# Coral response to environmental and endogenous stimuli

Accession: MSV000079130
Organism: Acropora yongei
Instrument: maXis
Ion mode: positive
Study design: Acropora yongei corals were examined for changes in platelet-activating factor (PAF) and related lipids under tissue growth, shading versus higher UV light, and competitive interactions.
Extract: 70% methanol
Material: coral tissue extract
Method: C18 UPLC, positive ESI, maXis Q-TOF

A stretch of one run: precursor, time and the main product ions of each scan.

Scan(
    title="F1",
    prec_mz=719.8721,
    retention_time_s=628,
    mz=[158.964, 159.965, 200.121, 200.953, 208.889, 208.944, 226.951, 233.077, 243.940, 270.982, 294.938, 295.942, 310.925, 311.928, 362.922, 378.917, 404.906, 420.850, 447.909, 488.862, 620.392, 648.588],
    i=[17, 15, 21, 27, 15, 17, 100, 16, 26, 17, 32, 15, 41, 17, 23, 15, 15, 17, 33, 15, 19, 18]
)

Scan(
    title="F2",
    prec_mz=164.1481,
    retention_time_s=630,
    mz=[106.067, 107.067, 119.058, 120.080, 121.087, 121.110, 122.093, 132.080, 133.985, 134.095, 135.103, 136.106, 143.127, 146.098, 147.103, 148.111, 149.119, 151.124, 162.129],
    i=[5, 4, 4, 17, 9, 4, 4, 4, 5, 84, 100, 10, 3, 5, 4, 16, 11, 3, 3]
)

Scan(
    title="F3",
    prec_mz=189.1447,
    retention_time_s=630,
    mz=[105.070, 106.903, 114.970, 120.079, 128.963, 133.081, 134.064, 134.095, 134.128, 135.101, 136.055, 142.046, 145.175, 148.109, 149.119, 150.123, 159.090, 160.111, 173.106, 174.126, 175.132],
    i=[14, 12, 10, 9, 13, 15, 21, 84, 14, 21, 14, 15, 8, 18, 100, 26, 11, 15, 12, 13, 17]
)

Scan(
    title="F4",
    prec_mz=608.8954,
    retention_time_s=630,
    mz=[90.973, 135.002, 150.123, 158.964, 198.976, 200.952, 201.953, 205.120, 226.953, 249.212, 270.974, 353.249, 368.935, 415.858, 445.941, 470.826, 497.261, 505.375, 514.899, 605.352, 605.389, 606.430],
    i=[12, 10, 12, 13, 12, 100, 21, 15, 28, 12, 16, 9, 10, 10, 9, 12, 11, 9, 11, 10, 15, 12]
)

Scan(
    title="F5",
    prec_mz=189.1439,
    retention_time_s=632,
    mz=[108.086, 108.911, 118.972, 120.079, 128.959, 130.917, 131.024, 131.072, 134.096, 135.096, 136.116, 145.092, 148.109, 149.121, 159.085, 160.115, 161.105, 171.089, 173.112, 174.125, 175.137, 189.144],
    i=[12, 6, 10, 13, 9, 6, 7, 8, 100, 10, 8, 12, 11, 76, 7, 12, 5, 11, 12, 28, 15, 15]
)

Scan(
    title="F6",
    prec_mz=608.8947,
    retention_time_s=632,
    mz=[125.057, 129.987, 135.006, 158.965, 200.953, 218.966, 226.948, 252.885, 265.970, 270.976, 283.266, 284.262, 328.919, 336.925, 337.939, 349.167, 365.249, 395.930, 442.813, 519.323, 546.338, 587.388],
    i=[13, 12, 10, 14, 100, 12, 10, 13, 23, 13, 14, 10, 10, 20, 11, 12, 16, 11, 10, 11, 13, 12]
)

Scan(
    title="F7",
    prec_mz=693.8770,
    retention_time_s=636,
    mz=[123.041, 158.964, 200.950, 218.927, 226.952, 227.957, 243.940, 268.934, 282.953, 283.174, 283.969, 285.926, 307.116, 321.268, 344.865, 352.906, 353.915, 425.134, 449.170, 463.227, 635.630, 691.133],
    i=[18, 17, 50, 21, 100, 18, 22, 17, 19, 20, 16, 28, 16, 19, 18, 33, 16, 17, 18, 17, 18, 17]
)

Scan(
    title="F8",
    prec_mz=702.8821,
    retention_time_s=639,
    mz=[132.988, 153.061, 158.966, 169.046, 216.918, 226.952, 227.957, 265.965, 294.864, 294.936, 295.944, 328.002, 349.010, 357.053, 362.923, 430.922, 442.698, 442.908, 483.266, 503.905, 567.469, 570.483],
    i=[8, 13, 22, 8, 9, 100, 14, 10, 9, 13, 11, 11, 9, 8, 30, 17, 8, 8, 9, 8, 8, 9]
)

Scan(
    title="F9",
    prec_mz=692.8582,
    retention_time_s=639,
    mz=[129.987, 200.954, 205.083, 216.924, 217.947, 226.951, 265.962, 269.990, 294.934, 313.183, 326.904, 352.897, 362.924, 363.288, 420.883, 473.975, 492.869, 559.429, 561.837, 626.352, 627.513, 631.588],
    i=[17, 32, 17, 35, 24, 100, 18, 17, 18, 16, 18, 19, 15, 17, 17, 17, 24, 16, 16, 14, 14, 16]
)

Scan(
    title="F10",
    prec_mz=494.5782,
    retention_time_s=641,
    mz=[150.124, 158.967, 226.794, 226.950, 233.120, 233.153, 237.117, 245.947, 282.982, 294.943, 309.816, 322.212, 357.148, 374.277, 381.300, 384.323, 417.335, 424.804, 426.800, 427.326, 448.388, 476.842],
    i=[65, 79, 58, 56, 79, 59, 62, 54, 59, 55, 67, 60, 81, 68, 64, 69, 59, 62, 100, 55, 65, 54]
)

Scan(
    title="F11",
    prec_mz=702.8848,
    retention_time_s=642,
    mz=[158.961, 197.969, 200.952, 226.952, 227.949, 228.956, 243.944, 279.200, 294.870, 294.932, 328.900, 330.135, 362.925, 369.072, 437.171, 447.909, 498.855, 671.386, 685.376, 692.831, 699.984, 700.785],
    i=[14, 9, 9, 100, 12, 10, 7, 10, 8, 9, 7, 7, 29, 7, 12, 7, 7, 8, 9, 7, 9, 10]
)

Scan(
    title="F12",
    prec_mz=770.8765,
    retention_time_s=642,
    mz=[46.901, 158.964, 226.951, 261.126, 265.967, 294.936, 301.212, 346.237, 362.925, 363.933, 364.943, 407.018, 430.920, 431.923, 463.282, 498.895, 534.910, 567.060, 569.485, 703.538, 755.525, 760.791],
    i=[11, 28, 100, 12, 15, 14, 12, 13, 53, 11, 13, 11, 22, 10, 11, 13, 13, 12, 14, 12, 11, 12]
)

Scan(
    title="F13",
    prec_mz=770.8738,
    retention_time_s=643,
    mz=[207.130, 216.925, 226.949, 227.151, 227.964, 265.065, 284.906, 294.936, 303.234, 349.274, 361.141, 362.923, 430.905, 431.002, 498.891, 514.859, 546.833, 566.914, 610.799, 653.861, 663.120, 760.807],
    i=[11, 8, 100, 7, 7, 9, 7, 26, 7, 9, 9, 47, 27, 9, 7, 9, 8, 11, 8, 7, 9, 9]
)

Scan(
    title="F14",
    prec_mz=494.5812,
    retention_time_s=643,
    mz=[135.004, 158.965, 205.078, 219.036, 226.945, 242.275, 242.836, 269.134, 270.311, 271.110, 296.120, 325.800, 357.141, 358.137, 361.232, 376.327, 426.346, 434.168, 474.343, 477.287, 492.325, 492.540],
    i=[63, 100, 63, 59, 58, 42, 25, 58, 41, 36, 72, 21, 58, 49, 42, 52, 33, 30, 48, 54, 40, 61]
)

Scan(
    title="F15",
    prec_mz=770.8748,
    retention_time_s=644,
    mz=[136.110, 158.963, 184.072, 185.073, 197.082, 226.922, 226.951, 280.898, 294.939, 296.999, 310.911, 333.953, 362.925, 364.950, 411.102, 430.914, 432.914, 488.870, 498.898, 529.181, 566.875, 599.846],
    i=[9, 9, 10, 12, 10, 10, 100, 10, 31, 11, 9, 10, 93, 9, 11, 29, 13, 17, 10, 9, 11, 10]
)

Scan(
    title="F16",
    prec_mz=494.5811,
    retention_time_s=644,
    mz=[107.963, 165.048, 200.968, 216.913, 252.875, 339.211, 347.167, 357.144, 364.798, 378.827, 381.296, 407.202, 426.324, 426.797, 432.233, 438.170, 452.871, 456.844, 465.786, 476.373, 492.178, 492.252],
    i=[98, 91, 74, 77, 93, 81, 81, 89, 68, 84, 72, 68, 68, 100, 89, 81, 72, 100, 74, 89, 74, 89]
)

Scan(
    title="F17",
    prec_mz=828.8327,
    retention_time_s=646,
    mz=[226.952, 227.955, 265.962, 294.945, 295.114, 336.923, 352.896, 353.931, 354.910, 420.885, 421.079, 421.902, 424.028, 446.892, 472.900, 485.896, 489.020, 489.890, 515.891, 556.886, 671.621, 745.958],
    i=[100, 23, 18, 30, 21, 23, 32, 18, 22, 25, 19, 28, 19, 22, 24, 21, 19, 37, 23, 22, 19, 19]
)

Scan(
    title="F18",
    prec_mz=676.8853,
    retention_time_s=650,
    mz=[90.982, 158.963, 200.950, 218.920, 226.951, 227.972, 265.958, 336.924, 349.265, 389.342, 404.906, 406.952, 430.905, 447.894, 469.924, 472.901, 479.875, 540.885, 541.803, 542.465, 606.384, 673.575],
    i=[24, 19, 47, 20, 41, 16, 24, 66, 20, 16, 48, 39, 20, 16, 15, 70, 21, 100, 18, 16, 16, 25]
)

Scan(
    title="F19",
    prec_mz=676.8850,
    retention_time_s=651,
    mz=[129.989, 158.966, 200.953, 201.949, 216.926, 218.165, 226.953, 227.955, 242.925, 268.964, 270.976, 326.041, 336.924, 355.167, 399.211, 402.829, 404.920, 405.851, 431.932, 520.856, 540.347, 574.512],
    i=[12, 15, 100, 15, 11, 11, 25, 12, 12, 10, 24, 10, 57, 12, 14, 16, 24, 10, 13, 14, 11, 11]
)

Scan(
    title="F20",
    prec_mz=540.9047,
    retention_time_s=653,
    mz=[129.988, 132.985, 135.006, 149.044, 158.966, 179.176, 200.953, 203.098, 203.237, 226.951, 240.919, 255.154, 262.260, 270.978, 271.024, 279.120, 288.896, 301.945, 308.901, 315.282, 407.211, 539.292],
    i=[17, 19, 14, 14, 20, 10, 100, 15, 11, 17, 10, 10, 12, 16, 14, 15, 16, 10, 13, 14, 11, 10]
)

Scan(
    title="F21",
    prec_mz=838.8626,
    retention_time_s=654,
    mz=[139.106, 226.952, 242.934, 294.937, 338.922, 362.927, 364.928, 398.070, 415.752, 430.915, 430.970, 431.904, 447.901, 448.925, 498.906, 515.975, 558.840, 566.896, 634.880, 638.875, 674.841, 682.795],
    i=[13, 100, 13, 26, 14, 66, 14, 14, 15, 50, 15, 13, 14, 14, 22, 17, 14, 25, 19, 18, 13, 14]
)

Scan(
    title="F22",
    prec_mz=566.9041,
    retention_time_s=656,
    mz=[90.974, 97.099, 156.950, 158.963, 159.967, 207.134, 216.940, 218.914, 226.952, 227.953, 228.950, 263.246, 267.077, 294.940, 342.864, 398.264, 411.296, 511.400, 532.381, 564.461, 565.295, 565.374],
    i=[6, 6, 6, 65, 6, 5, 5, 5, 100, 10, 8, 7, 6, 12, 5, 6, 5, 5, 5, 6, 7, 7]
)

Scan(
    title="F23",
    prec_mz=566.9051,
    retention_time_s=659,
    mz=[147.115, 158.964, 159.972, 226.951, 226.985, 227.949, 228.951, 235.123, 252.873, 282.298, 294.946, 303.143, 327.340, 331.233, 348.984, 362.932, 428.309, 431.126, 480.820, 500.449, 501.462, 565.286],
    i=[7, 49, 6, 100, 8, 11, 7, 8, 7, 5, 6, 6, 5, 9, 5, 5, 5, 5, 11, 6, 6, 6]
)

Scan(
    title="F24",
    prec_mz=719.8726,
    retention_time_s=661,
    mz=[123.041, 158.962, 200.950, 222.958, 226.948, 232.918, 243.939, 265.970, 300.891, 302.252, 308.894, 310.922, 311.926, 362.926, 378.938, 379.111, 379.909, 430.918, 446.912, 447.892, 449.140, 586.835],
    i=[20, 38, 22, 17, 100, 18, 33, 21, 15, 21, 16, 23, 24, 24, 18, 17, 18, 18, 18, 16, 20, 16]
)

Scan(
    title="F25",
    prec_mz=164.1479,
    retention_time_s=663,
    mz=[67.033, 91.055, 106.064, 108.042, 119.069, 120.080, 121.082, 123.090, 133.080, 134.096, 134.135, 134.975, 135.104, 136.107, 146.100, 148.084, 148.112, 148.955, 149.119, 150.124, 162.134, 164.144],
    i=[4, 4, 9, 4, 4, 15, 4, 4, 8, 60, 4, 4, 100, 13, 4, 4, 17, 4, 37, 5, 4, 27]
)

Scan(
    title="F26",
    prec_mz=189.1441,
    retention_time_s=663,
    mz=[100.959, 106.901, 116.950, 117.069, 118.029, 118.072, 120.083, 128.961, 128.977, 134.097, 134.128, 135.101, 146.088, 147.102, 148.112, 149.119, 150.122, 160.110, 161.122, 173.104, 174.114, 187.120],
    i=[12, 12, 13, 17, 14, 13, 12, 12, 12, 90, 13, 35, 16, 17, 30, 100, 22, 16, 12, 11, 11, 14]
)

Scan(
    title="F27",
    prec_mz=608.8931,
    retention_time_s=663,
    mz=[134.018, 135.001, 161.021, 200.953, 201.957, 226.948, 230.939, 245.996, 255.065, 265.963, 268.935, 270.981, 303.084, 331.142, 336.925, 351.218, 362.170, 393.299, 425.237, 434.293, 456.850, 498.842],
    i=[9, 11, 9, 100, 9, 22, 8, 9, 9, 7, 11, 10, 8, 7, 23, 8, 10, 9, 9, 7, 7, 8]
)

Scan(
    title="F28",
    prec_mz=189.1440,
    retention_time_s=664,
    mz=[93.073, 107.076, 116.060, 118.965, 121.088, 128.965, 133.086, 134.073, 134.095, 135.101, 136.078, 146.080, 146.104, 148.103, 149.118, 150.122, 159.089, 160.111, 162.121, 173.103, 174.120, 175.136],
    i=[7, 9, 14, 18, 9, 11, 10, 10, 100, 10, 4, 13, 13, 11, 87, 12, 15, 15, 8, 11, 13, 12]
)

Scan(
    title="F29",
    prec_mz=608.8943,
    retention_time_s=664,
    mz=[132.985, 158.961, 200.953, 202.956, 208.894, 226.953, 243.943, 278.150, 294.942, 320.861, 336.926, 349.872, 360.210, 385.176, 396.178, 401.954, 407.106, 454.283, 470.277, 475.266, 605.504, 606.503],
    i=[9, 10, 100, 9, 11, 19, 9, 12, 11, 11, 14, 12, 13, 12, 9, 13, 10, 12, 9, 9, 14, 9]
)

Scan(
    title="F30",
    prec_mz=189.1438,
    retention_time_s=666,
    mz=[93.073, 115.052, 133.107, 134.098, 135.106, 136.181, 147.090, 148.110, 149.071, 149.120, 149.877, 150.122, 156.047, 159.098, 160.075, 160.109, 161.079, 161.117, 172.113, 173.112, 174.129, 175.133],
    i=[20, 11, 15, 100, 15, 9, 11, 33, 9, 82, 7, 14, 10, 10, 14, 14, 14, 12, 10, 12, 10, 13]
)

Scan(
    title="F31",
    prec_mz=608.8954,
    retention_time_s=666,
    mz=[129.985, 135.002, 158.971, 197.981, 199.142, 200.952, 201.953, 226.955, 230.924, 250.162, 265.963, 270.982, 279.154, 294.939, 307.954, 336.940, 378.918, 406.224, 430.907, 539.455, 567.441, 570.864],
    i=[12, 20, 18, 10, 8, 100, 11, 30, 11, 11, 11, 15, 9, 10, 9, 14, 9, 10, 9, 11, 8, 9]
)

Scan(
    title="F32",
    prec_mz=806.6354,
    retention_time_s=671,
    mz=[158.963, 193.084, 198.961, 200.950, 216.919, 226.952, 227.944, 244.981, 265.964, 277.154, 294.938, 326.894, 365.105, 396.891, 404.914, 430.911, 447.903, 498.879, 522.898, 536.225, 620.395, 653.812],
    i=[58, 51, 56, 93, 51, 100, 49, 69, 68, 53, 68, 81, 55, 51, 73, 97, 55, 49, 58, 49, 50, 51]
)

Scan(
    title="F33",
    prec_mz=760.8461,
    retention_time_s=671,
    mz=[107.967, 216.924, 226.951, 227.953, 243.054, 270.973, 336.924, 352.893, 353.906, 353.936, 354.894, 355.045, 372.900, 373.150, 389.187, 420.881, 421.914, 422.879, 430.912, 516.474, 594.863, 700.576],
    i=[20, 46, 100, 18, 17, 28, 18, 41, 38, 19, 17, 22, 23, 18, 18, 26, 35, 17, 19, 17, 16, 28]
)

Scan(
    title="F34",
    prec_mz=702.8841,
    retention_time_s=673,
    mz=[90.976, 144.995, 158.964, 226.952, 227.953, 274.930, 292.027, 294.939, 311.938, 349.203, 362.926, 366.341, 373.229, 409.254, 446.891, 450.872, 498.905, 519.870, 555.027, 572.848, 598.873, 701.361],
    i=[7, 5, 20, 100, 19, 7, 6, 17, 5, 5, 35, 6, 5, 7, 5, 5, 5, 5, 6, 5, 6, 7]
)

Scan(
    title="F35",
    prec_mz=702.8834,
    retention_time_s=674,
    mz=[148.931, 158.964, 159.967, 187.009, 209.076, 226.951, 227.958, 228.950, 294.942, 360.922, 361.350, 362.923, 379.171, 426.840, 430.914, 434.887, 436.907, 439.894, 473.201, 488.893, 498.915, 566.916],
    i=[5, 18, 5, 7, 7, 100, 12, 6, 17, 6, 5, 31, 6, 5, 9, 6, 6, 5, 5, 5, 8, 5]
)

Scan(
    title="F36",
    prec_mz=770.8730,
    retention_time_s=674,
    mz=[140.962, 158.965, 184.074, 200.954, 226.952, 227.955, 283.005, 294.935, 295.942, 352.884, 362.853, 362.928, 363.935, 371.882, 378.229, 415.117, 430.916, 431.925, 489.240, 592.807, 640.826, 700.735],
    i=[9, 22, 6, 12, 100, 7, 6, 16, 6, 6, 6, 54, 13, 6, 7, 6, 30, 7, 7, 6, 6, 6]
)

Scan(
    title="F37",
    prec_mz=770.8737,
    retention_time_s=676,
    mz=[150.130, 159.970, 211.092, 226.863, 226.953, 227.958, 228.955, 243.944, 294.939, 337.255, 362.857, 362.930, 363.923, 369.085, 382.331, 399.184, 430.913, 447.903, 498.892, 547.873, 592.817, 754.713],
    i=[11, 8, 9, 10, 100, 17, 9, 12, 29, 8, 9, 26, 11, 9, 11, 8, 24, 9, 15, 13, 9, 9]
)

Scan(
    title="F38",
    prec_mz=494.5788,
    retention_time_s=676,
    mz=[157.086, 158.960, 175.031, 184.895, 209.076, 217.158, 226.953, 233.113, 233.180, 242.842, 245.114, 265.114, 289.913, 290.944, 293.165, 357.144, 358.160, 382.810, 408.804, 431.317, 453.310, 492.353],
    i=[55, 91, 58, 69, 52, 42, 42, 53, 67, 61, 50, 92, 81, 89, 61, 100, 53, 48, 55, 63, 55, 78]
)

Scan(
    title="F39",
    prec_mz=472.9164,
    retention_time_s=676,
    mz=[132.988, 135.004, 158.965, 200.921, 200.952, 201.954, 202.994, 226.948, 237.117, 255.126, 268.123, 268.932, 270.982, 294.953, 325.172, 336.911, 407.212, 470.266, 470.331, 471.242, 471.329, 471.385],
    i=[27, 14, 14, 11, 100, 14, 11, 29, 12, 17, 12, 14, 15, 20, 10, 11, 11, 13, 14, 14, 13, 12]
)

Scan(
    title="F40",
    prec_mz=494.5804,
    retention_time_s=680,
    mz=[135.001, 158.956, 165.924, 180.981, 193.119, 200.951, 205.114, 216.934, 226.952, 227.192, 228.968, 261.811, 270.981, 292.911, 379.789, 381.296, 456.330, 465.787, 471.802, 491.380, 492.307, 492.360],
    i=[28, 34, 39, 35, 42, 28, 32, 38, 100, 41, 42, 29, 34, 29, 37, 28, 30, 27, 28, 41, 31, 28]
)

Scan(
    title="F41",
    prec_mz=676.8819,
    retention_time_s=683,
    mz=[135.001, 150.128, 158.966, 198.965, 200.953, 226.952, 243.941, 265.958, 268.943, 271.972, 306.894, 336.924, 337.935, 362.925, 394.893, 404.916, 405.916, 407.264, 430.912, 447.886, 608.890, 651.870],
    i=[18, 17, 19, 15, 38, 27, 18, 17, 15, 18, 16, 100, 17, 17, 17, 65, 14, 21, 16, 14, 17, 16]
)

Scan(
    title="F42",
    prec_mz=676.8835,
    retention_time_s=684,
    mz=[129.054, 158.972, 200.950, 216.935, 226.953, 265.965, 298.983, 336.929, 337.025, 337.858, 339.030, 404.914, 404.979, 472.906, 473.908, 474.974, 536.525, 540.880, 606.453, 615.588, 624.846, 674.327],
    i=[15, 18, 46, 24, 42, 28, 19, 100, 18, 15, 18, 51, 18, 22, 20, 18, 20, 26, 18, 19, 15, 16]
)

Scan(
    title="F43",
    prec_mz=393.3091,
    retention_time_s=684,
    mz=[129.992, 132.110, 145.089, 150.023, 193.084, 203.099, 213.110, 223.090, 229.048, 230.067, 256.138, 293.182, 317.205, 323.088, 333.207, 375.174],
    i=[72, 30, 72, 62, 100, 66, 84, 83, 59, 78, 25, 73, 77, 36, 70, 47]
)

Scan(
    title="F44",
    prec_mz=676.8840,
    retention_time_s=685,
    mz=[158.962, 200.951, 201.957, 226.954, 265.960, 270.979, 294.938, 311.306, 318.912, 320.155, 336.929, 354.913, 378.918, 404.911, 430.915, 440.320, 505.264, 512.907, 575.988, 614.560, 667.851, 674.352],
    i=[16, 100, 21, 25, 20, 32, 15, 16, 15, 16, 86, 21, 15, 35, 15, 16, 15, 17, 15, 16, 16, 14]
)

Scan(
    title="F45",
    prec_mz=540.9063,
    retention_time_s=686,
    mz=[129.987, 132.987, 134.016, 134.999, 158.958, 163.073, 184.887, 197.981, 200.953, 226.956, 228.960, 235.098, 253.105, 270.969, 285.050, 310.934, 317.247, 321.858, 341.198, 369.150, 386.123, 539.257],
    i=[15, 17, 14, 19, 18, 10, 19, 14, 100, 23, 14, 22, 14, 12, 15, 21, 15, 16, 14, 13, 10, 17]
)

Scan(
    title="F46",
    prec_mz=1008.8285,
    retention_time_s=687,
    mz=[215.145, 219.054, 226.953, 243.944, 249.150, 295.945, 407.152, 430.911, 488.871, 665.288, 667.173, 692.850, 719.872, 735.825, 761.849, 786.238, 803.790, 813.854, 870.805, 877.838, 886.784, 931.304],
    i=[17, 15, 100, 15, 14, 18, 17, 24, 16, 16, 15, 16, 18, 16, 18, 14, 18, 14, 16, 15, 14, 17]
)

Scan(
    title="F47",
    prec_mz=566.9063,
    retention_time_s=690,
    mz=[90.976, 158.963, 161.018, 207.036, 216.940, 226.951, 232.137, 245.113, 252.872, 291.873, 294.940, 299.129, 302.248, 362.911, 406.896, 487.315, 496.815, 525.209, 532.357, 532.858, 564.635, 565.373],
    i=[6, 86, 6, 6, 7, 100, 6, 5, 5, 5, 10, 5, 5, 6, 6, 7, 5, 5, 5, 6, 6, 9]
)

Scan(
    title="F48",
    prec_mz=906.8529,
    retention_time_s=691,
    mz=[150.123, 158.965, 226.950, 280.258, 362.925, 363.926, 381.284, 401.924, 427.954, 430.913, 431.912, 432.917, 480.134, 498.901, 502.971, 515.871, 566.890, 608.864, 614.825, 634.878, 720.847, 770.850],
    i=[10, 22, 69, 13, 56, 10, 10, 12, 10, 100, 10, 9, 11, 45, 13, 10, 23, 9, 10, 29, 9, 10]
)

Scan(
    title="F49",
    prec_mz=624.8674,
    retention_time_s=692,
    mz=[90.975, 129.984, 132.987, 135.001, 200.954, 216.926, 217.950, 218.922, 226.951, 242.844, 263.198, 265.959, 300.150, 310.095, 336.919, 352.909, 362.928, 367.099, 411.249, 420.882, 434.882, 519.289],
    i=[16, 16, 21, 15, 56, 33, 17, 20, 100, 19, 17, 35, 18, 15, 17, 29, 17, 18, 20, 15, 26, 16]
)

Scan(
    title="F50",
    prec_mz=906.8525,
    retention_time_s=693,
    mz=[158.966, 226.951, 239.097, 265.956, 270.978, 294.938, 362.927, 363.015, 363.932, 366.905, 369.088, 420.885, 430.917, 431.917, 439.213, 498.905, 499.900, 566.893, 634.884, 702.874, 757.946, 840.847],
    i=[20, 74, 11, 11, 11, 29, 46, 15, 11, 12, 12, 11, 100, 10, 12, 45, 13, 45, 19, 18, 20, 14]
)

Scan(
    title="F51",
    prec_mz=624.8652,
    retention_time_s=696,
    mz=[135.003, 158.966, 200.952, 216.922, 218.918, 226.950, 238.915, 265.960, 270.981, 285.130, 286.160, 287.133, 328.933, 336.927, 341.231, 348.285, 362.943, 430.287, 504.874, 524.919, 527.343, 587.526],
    i=[35, 27, 21, 59, 21, 100, 16, 16, 16, 18, 15, 17, 17, 15, 16, 15, 18, 19, 19, 17, 18, 19]
)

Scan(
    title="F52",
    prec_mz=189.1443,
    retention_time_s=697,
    mz=[119.967, 120.080, 128.960, 129.066, 130.079, 130.961, 134.096, 134.116, 135.098, 148.114, 149.120, 149.902, 150.123, 156.081, 157.087, 159.088, 160.114, 172.104, 173.105, 174.114, 175.132],
    i=[12, 17, 13, 11, 11, 10, 100, 17, 30, 11, 89, 5, 16, 14, 14, 13, 13, 8, 39, 15, 13]
)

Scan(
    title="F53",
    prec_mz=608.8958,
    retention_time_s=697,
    mz=[103.013, 107.965, 129.988, 135.000, 149.019, 158.963, 198.977, 200.951, 200.982, 201.950, 202.955, 226.954, 239.154, 243.945, 258.898, 265.962, 268.968, 270.978, 303.148, 336.922, 370.356, 447.897],
    i=[12, 10, 17, 11, 14, 31, 11, 100, 12, 12, 13, 30, 10, 13, 13, 10, 17, 20, 12, 33, 11, 13]
)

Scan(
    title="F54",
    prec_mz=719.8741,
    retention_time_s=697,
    mz=[158.961, 187.144, 226.948, 242.935, 242.941, 243.947, 265.964, 301.214, 309.115, 310.929, 353.206, 362.914, 379.908, 381.888, 381.955, 404.910, 420.883, 430.890, 447.891, 466.958, 499.915, 505.287],
    i=[19, 20, 100, 16, 18, 27, 15, 15, 17, 19, 19, 15, 17, 15, 18, 16, 20, 17, 19, 20, 15, 19]
)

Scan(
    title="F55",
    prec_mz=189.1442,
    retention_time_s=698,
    mz=[102.952, 107.084, 115.053, 131.071, 132.068, 132.084, 134.096, 134.125, 135.100, 146.085, 148.116, 149.118, 150.125, 158.094, 159.084, 159.105, 160.112, 162.126, 172.096, 174.114, 175.125, 187.117],
    i=[15, 14, 13, 12, 12, 15, 78, 14, 31, 10, 13, 100, 15, 13, 12, 14, 39, 15, 14, 17, 13, 12]
)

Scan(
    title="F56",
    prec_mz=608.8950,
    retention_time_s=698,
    mz=[123.041, 135.003, 138.056, 158.963, 174.941, 197.977, 200.952, 226.951, 265.967, 270.980, 316.229, 325.116, 336.927, 349.272, 362.926, 393.310, 407.189, 420.839, 422.846, 538.389, 605.478, 606.386],
    i=[9, 9, 10, 9, 12, 12, 100, 24, 14, 20, 14, 9, 19, 11, 9, 9, 11, 11, 9, 10, 10, 10]
)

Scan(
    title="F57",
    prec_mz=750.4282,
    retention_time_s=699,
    mz=[226.954, 243.936, 275.903, 328.978, 342.863, 393.297, 394.867, 395.892, 410.823, 421.068, 479.858, 487.298, 545.148, 561.829, 638.863, 709.380, 710.396, 711.377, 712.375, 712.490, 746.868, 750.428],
    i=[22, 13, 17, 17, 15, 32, 14, 18, 19, 18, 14, 14, 16, 14, 17, 100, 60, 77, 66, 14, 14, 13]
)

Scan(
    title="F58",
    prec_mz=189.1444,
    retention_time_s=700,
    mz=[48.940, 101.963, 106.067, 116.061, 117.058, 118.066, 132.066, 134.095, 135.100, 146.095, 147.102, 148.113, 149.121, 150.121, 159.089, 161.112, 162.129, 173.112, 174.118, 175.094, 175.139, 186.120],
    i=[10, 12, 10, 10, 12, 14, 10, 63, 22, 11, 15, 10, 100, 9, 11, 12, 14, 10, 17, 11, 9, 11]
)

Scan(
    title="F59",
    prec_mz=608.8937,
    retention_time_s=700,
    mz=[129.986, 135.001, 140.959, 158.961, 197.978, 200.952, 201.960, 216.923, 226.953, 265.961, 268.967, 269.009, 279.123, 301.209, 334.056, 336.930, 338.973, 378.909, 394.876, 413.293, 478.901, 544.453],
    i=[14, 17, 12, 25, 16, 100, 11, 10, 19, 17, 9, 11, 10, 11, 9, 16, 9, 15, 9, 9, 9, 9]
)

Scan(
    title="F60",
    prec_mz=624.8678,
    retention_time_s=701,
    mz=[123.042, 149.016, 158.964, 184.890, 200.955, 216.926, 218.928, 226.952, 253.099, 284.920, 294.933, 311.289, 338.345, 353.198, 365.188, 368.906, 373.946, 403.274, 474.861, 568.856, 621.899, 624.871],
    i=[18, 16, 18, 15, 30, 64, 15, 100, 14, 17, 13, 17, 15, 18, 19, 15, 14, 15, 17, 13, 15, 14]
)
